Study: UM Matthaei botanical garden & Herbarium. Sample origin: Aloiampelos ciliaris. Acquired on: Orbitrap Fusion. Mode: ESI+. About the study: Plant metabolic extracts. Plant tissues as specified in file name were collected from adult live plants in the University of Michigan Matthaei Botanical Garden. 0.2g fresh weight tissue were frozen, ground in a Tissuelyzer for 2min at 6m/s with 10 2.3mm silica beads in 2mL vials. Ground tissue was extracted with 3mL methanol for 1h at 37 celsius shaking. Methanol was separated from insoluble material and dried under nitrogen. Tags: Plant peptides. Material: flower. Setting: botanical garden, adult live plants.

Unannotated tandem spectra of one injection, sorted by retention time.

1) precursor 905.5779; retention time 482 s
567.2590(47);595.2577(5);626.2725(41);627.2806(100);905.5771(62)

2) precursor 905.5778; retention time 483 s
567.2601(48);626.2727(43);627.2805(100);905.5764(63)

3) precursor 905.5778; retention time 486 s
567.2601(56);595.2540(5);609.2687(5);626.2735(43);627.2807(100);905.5775(73)

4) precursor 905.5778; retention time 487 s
567.2592(42);595.2563(5);626.2726(43);627.2805(100);905.5768(61)

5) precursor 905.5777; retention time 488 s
567.2601(45);609.2701(5);626.2711(40);627.2808(100);905.5764(68)

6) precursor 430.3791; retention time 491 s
163.1115(3);164.0831(21);165.0909(47);166.0942(7);205.1221(8);430.3796(100)

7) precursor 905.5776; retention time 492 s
567.2603(43);595.2507(5);609.2684(5);626.2714(36);627.2806(100);905.5770(57)

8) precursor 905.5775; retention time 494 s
567.2595(58);609.2701(5);626.2717(39);627.2806(100);627.3873(5);905.5765(51)

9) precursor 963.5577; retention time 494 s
147.0439(7);463.2448(21);467.2759(8);519.2714(8);523.3017(11);682.3497(1);683.3550(2);684.3651(1);963.5614(100)

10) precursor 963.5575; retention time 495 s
147.0439(5);463.2447(21);467.2759(7);519.2711(7);523.3020(12);682.3475(1);683.3500(2);685.3697(1);963.5606(100)

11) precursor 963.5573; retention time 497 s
147.0439(6);463.2448(21);467.2761(7);519.2703(7);523.3024(11);683.3477(1);963.5601(100)

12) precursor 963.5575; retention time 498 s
147.0438(6);463.2446(22);467.2759(7);519.2704(8);523.3018(12);682.3505(1);683.3527(1);685.3727(1);963.5604(100)

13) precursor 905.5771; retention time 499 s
567.2606(43);595.2551(4);626.2723(41);627.2800(100);905.5758(50)

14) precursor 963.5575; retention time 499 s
147.0440(5);463.2445(21);467.2771(7);519.2712(8);523.3032(12);682.3481(1);683.3561(2);799.5132(1);963.5605(100)

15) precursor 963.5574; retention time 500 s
103.0497(1);147.0438(5);239.2295(1);346.6890(1);367.1668(1);393.9702(1);401.3201(1);463.2448(19);467.2755(7);519.2724(7);523.3016(12);683.3511(3);685.3704(2);963.5620(100)

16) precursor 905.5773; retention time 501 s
567.2595(45);595.2535(6);626.2725(37);627.2801(100);905.5779(61)

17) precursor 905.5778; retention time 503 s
567.2609(46);626.2726(37);627.2806(100);905.5751(61)

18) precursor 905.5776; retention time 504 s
567.2587(46);595.2526(7);626.2715(45);627.2805(100);905.5762(56)

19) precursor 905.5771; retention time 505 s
567.2592(47);626.2734(40);627.2810(100);905.5768(52)
